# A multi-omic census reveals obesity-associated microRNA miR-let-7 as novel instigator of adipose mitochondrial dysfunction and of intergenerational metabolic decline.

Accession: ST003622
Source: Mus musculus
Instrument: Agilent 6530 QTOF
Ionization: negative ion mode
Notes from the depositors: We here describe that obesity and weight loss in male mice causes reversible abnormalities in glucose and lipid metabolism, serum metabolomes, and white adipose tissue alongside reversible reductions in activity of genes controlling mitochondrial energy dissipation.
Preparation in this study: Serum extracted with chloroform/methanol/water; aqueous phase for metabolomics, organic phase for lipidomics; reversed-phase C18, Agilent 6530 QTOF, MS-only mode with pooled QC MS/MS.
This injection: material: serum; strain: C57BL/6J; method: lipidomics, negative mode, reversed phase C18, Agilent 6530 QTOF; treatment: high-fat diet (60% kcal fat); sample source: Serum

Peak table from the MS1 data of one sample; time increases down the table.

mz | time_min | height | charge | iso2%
514.326 | 11.31 | 1.1e3 | - | -
422.998 | 11.32 | 1.3e3 | - | -
356.971 | 11.32 | 1.3e3 | - | -
474.404 | 11.32 | 1.3e3 | - | -
280.239 | 11.32 | 1.2e3 | - | -
301.015 | 11.32 | 1.1e3 | - | -
382.134 | 11.32 | 1.1e3 | - | -
531.007 | 11.32 | 2.1e3 | - | -
98.943 | 11.32 | 2.0e3 | - | -
139.010 | 11.32 | 1.3e3 | - | -
367.018 | 11.32 | 1.1e3 | - | -
325.186 | 11.33 | 2.3e3 | - | -
551.218 | 11.33 | 1.3e3 | - | -
347.145 | 11.33 | 1.1e3 | - | -
447.031 | 11.34 | 2.6e3 | - | -
489.289 | 11.34 | 1.6e3 | - | -
219.009 | 11.34 | 1.4e3 | - | -
294.181 | 11.34 | 1.3e3 | - | -
745.011 | 11.34 | 1.3e3 | - | -
469.208 | 11.35 | 1.9e3 | - | -
464.142 | 11.36 | 1.3e3 | - | -
383.013 | 11.36 | 1.2e3 | - | -
465.018 | 11.36 | 1.4e3 | - | -
611.014 | 11.36 | 1.4e3 | - | -
717.024 | 11.36 | 1.2e3 | - | -
146.976 | 11.36 | 1.1e3 | - | -
1037.014 | 11.37 | 1.6e3 | - | -
948.964 | 11.37 | 1.2e3 | - | -
271.090 | 11.37 | 1.1e3 | - | -
657.022 | 11.38 | 1.2e3 | - | -
225.027 | 11.39 | 1.8e3 | - | -
212.101 | 11.39 | 1.2e3 | - | -
547.017 | 11.39 | 1.1e3 | - | -
447.024 | 11.40 | 2.2e3 | - | -
101.021 | 11.41 | 1.8e3 | - | -
375.178 | 11.41 | 1.4e3 | - | -
875.015 | 11.41 | 1.1e3 | - | -
611.013 | 11.42 | 1.4e3 | - | -
253.035 | 11.43 | 2.2e3 | - | -
798.044 | 11.43 | 1.8e3 | - | -
390.005 | 11.43 | 1.7e3 | - | -
225.024 | 11.43 | 1.6e3 | - | -
663.026 | 11.43 | 1.4e3 | - | -
382.016 | 11.44 | 2.9e3 | - | -
956.986 | 11.44 | 1.9e3 | - | -
169.064 | 11.44 | 1.3e3 | - | -
203.033 | 11.45 | 2.2e3 | - | -
389.293 | 11.45 | 2.0e3 | - | -
233.033 | 11.45 | 1.4e3 | - | -
285.029 | 11.45 | 1.2e3 | - | -
454.121 | 11.45 | 1.2e3 | - | -
128.036 | 11.45 | 1.1e3 | - | -
225.999 | 11.46 | 1.4e3 | - | -
381.232 | 11.46 | 1.3e3 | - | -
745.017 | 11.46 | 1.2e3 | - | -
297.246 | 11.46 | 1.1e3 | - | -
895.007 | 11.46 | 1.1e3 | - | -
441.007 | 11.46 | 1.6e3 | - | -
219.011 | 11.46 | 1.4e3 | - | -
415.308 | 11.47 | 1.4e3 | - | -
221.005 | 11.48 | 1.5e3 | - | -
449.007 | 11.49 | 2.1e3 | - | -
642.997 | 11.50 | 1.8e3 | - | -
308.004 | 11.50 | 1.3e3 | - | -
292.202 | 11.50 | 1.1e3 | - | -
469.207 | 11.51 | 1.7e3 | - | -
288.013 | 11.52 | 2.7e3 | - | -
859.010 | 11.52 | 1.3e3 | - | -
704.010 | 11.52 | 1.1e3 | - | -
693.012 | 11.53 | 1.2e3 | - | -
339.200 | 11.53 | 1.2e3 | - | -
1080.977 | 11.53 | 1.1e3 | - | -
225.997 | 11.54 | 1.4e3 | - | -
888.996 | 11.54 | 1.1e3 | - | -
240.983 | 11.55 | 1.8e3 | - | -
179.060 | 11.55 | 1.7e3 | - | -
397.229 | 11.55 | 1.3e3 | - | -
261.137 | 11.55 | 1.2e3 | - | -
363.145 | 11.55 | 1.2e3 | - | -
422.995 | 11.55 | 1.1e3 | - | -
241.097 | 11.55 | 1.1e3 | - | -
352.214 | 11.56 | 1.3e3 | - | -
551.221 | 11.56 | 1.2e3 | - | -
269.246 | 11.56 | 1.5e3 | - | -
239.007 | 11.56 | 1.3e3 | - | -
958.978 | 11.56 | 1.1e3 | - | -
441.259 | 11.57 | 1.3e3 | - | -
611.018 | 11.57 | 1.3e3 | - | -
202.037 | 11.57 | 1.2e3 | - | -
225.028 | 11.58 | 1.8e3 | - | -
221.005 | 11.58 | 1.6e3 | - | -
337.233 | 11.58 | 1.5e3 | - | -
423.139 | 11.58 | 1.4e3 | - | -
319.233 | 11.59 | 1.9e3 | - | -
827.005 | 11.59 | 1.3e3 | - | -
745.013 | 11.59 | 1.2e3 | - | -
130.948 | 11.59 | 1.1e3 | - | -
171.102 | 11.59 | 1.1e3 | - | -
301.015 | 11.60 | 1.2e3 | - | -
226.000 | 11.61 | 1.4e3 | - | -
139.010 | 11.61 | 1.4e3 | - | -
282.254 | 11.61 | 1.8e3 | - | -
375.182 | 11.61 | 1.5e3 | - | -
299.147 | 11.61 | 1.5e3 | - | -
102.936 | 11.61 | 1.3e3 | - | -
465.020 | 11.61 | 1.2e3 | - | -
159.080 | 11.62 | 2.5e3 | - | -
793.008 | 11.62 | 1.2e3 | - | -
373.205 | 11.63 | 1.3e3 | - | -
482.158 | 11.64 | 1.4e3 | - | -
447.027 | 11.65 | 2.7e3 | - | -
356.968 | 11.65 | 1.6e3 | - | -
269.247 | 11.65 | 1.2e3 | - | -
612.314 | 11.65 | 1.1e3 | - | -
1030.989 | 11.66 | 1.1e3 | 1 | 80
396.992 | 11.66 | 1.1e3 | - | -
239.001 | 11.67 | 1.4e3 | - | -
155.008 | 11.68 | 3.0e3 | - | -
613.007 | 11.68 | 2.4e3 | - | -
225.025 | 11.68 | 1.9e3 | - | -
179.063 | 11.68 | 1.7e3 | - | -
717.031 | 11.68 | 1.3e3 | - | -
529.013 | 11.70 | 1.6e3 | - | -
650.997 | 11.70 | 1.3e3 | - | -
283.034 | 11.70 | 3.3e3 | - | -
469.202 | 11.70 | 1.7e3 | - | -
478.992 | 11.70 | 1.4e3 | - | -
382.132 | 11.70 | 1.2e3 | - | -
139.009 | 11.70 | 1.1e3 | - | -
155.033 | 11.71 | 1.9e3 | - | -
620.028 | 11.71 | 1.3e3 | - | -
340.125 | 11.71 | 1.2e3 | - | -
375.187 | 11.71 | 1.2e3 | - | -
352.219 | 11.71 | 1.1e3 | - | -
240.981 | 11.73 | 1.6e3 | - | -
301.010 | 11.73 | 1.4e3 | - | -
356.966 | 11.73 | 1.4e3 | - | -
225.998 | 11.73 | 1.4e3 | - | -
547.019 | 11.73 | 1.2e3 | - | -
192.963 | 11.74 | 1.2e3 | - | -
128.037 | 11.74 | 1.1e3 | - | -
693.019 | 11.74 | 1.1e3 | - | -
276.995 | 11.75 | 2.8e3 | - | -
381.232 | 11.75 | 1.1e3 | - | -
303.004 | 11.75 | 1.3e3 | - | -
171.101 | 11.75 | 1.2e3 | - | -
529.020 | 11.76 | 1.7e3 | - | -
687.005 | 11.76 | 1.7e3 | - | -
769.004 | 11.76 | 1.4e3 | - | -
401.138 | 11.76 | 1.2e3 | - | -
908.992 | 11.76 | 1.1e3 | - | -
447.031 | 11.77 | 2.5e3 | - | -
423.129 | 11.77 | 1.5e3 | - | -
198.038 | 11.77 | 1.1e3 | - | -
487.308 | 11.78 | 1.9e3 | - | -
219.008 | 11.78 | 1.3e3 | - | -
693.009 | 11.78 | 1.2e3 | - | -
365.033 | 11.79 | 2.8e3 | - | -
308.002 | 11.79 | 1.5e3 | - | -
702.028 | 11.79 | 1.3e3 | - | -
478.997 | 11.79 | 1.3e3 | - | -
814.995 | 11.79 | 1.2e3 | - | -
489.292 | 11.79 | 1.2e3 | - | -
358.999 | 11.80 | 2.3e3 | - | -
182.992 | 11.80 | 1.2e3 | - | -
930.988 | 11.80 | 1.1e3 | - | -
146.971 | 11.80 | 1.4e3 | - | -
142.119 | 11.80 | 1.3e3 | - | -
867.009 | 11.81 | 1.9e3 | - | -
718.018 | 11.81 | 1.1e3 | - | -
261.138 | 11.81 | 1.1e3 | - | -
469.208 | 11.82 | 1.8e3 | - | -
560.994 | 11.82 | 1.5e3 | - | -
421.162 | 11.82 | 1.5e3 | - | -
551.218 | 11.83 | 1.5e3 | - | -
997.005 | 11.83 | 1.1e3 | - | -
265.151 | 11.84 | 2.6e3 | - | -
447.022 | 11.84 | 2.6e3 | - | -
276.998 | 11.85 | 2.2e3 | - | -
297.086 | 11.85 | 1.4e3 | - | -
160.977 | 11.85 | 2.5e3 | - | -
308.006 | 11.85 | 1.6e3 | - | -
421.156 | 11.85 | 1.4e3 | - | -
547.023 | 11.85 | 1.2e3 | - | -
101.002 | 11.86 | 2.2e3 | - | -
309.178 | 11.86 | 1.8e3 | - | -
155.031 | 11.86 | 1.6e3 | - | -
529.018 | 11.86 | 1.5e3 | - | -
633.229 | 11.86 | 1.2e3 | - | -
169.065 | 11.86 | 1.1e3 | - | -
422.133 | 11.87 | 3.0e3 | - | -
239.000 | 11.87 | 1.4e3 | - | -
195.084 | 11.87 | 1.3e3 | - | -
1043.039 | 11.88 | 1.4e3 | - | -
217.125 | 11.89 | 2.1e3 | - | -
274.967 | 11.89 | 1.2e3 | - | -
456.024 | 11.89 | 1.1e3 | - | -
146.971 | 11.89 | 1.1e3 | - | -
642.996 | 11.90 | 1.9e3 | - | -
341.114 | 11.90 | 1.8e3 | - | -
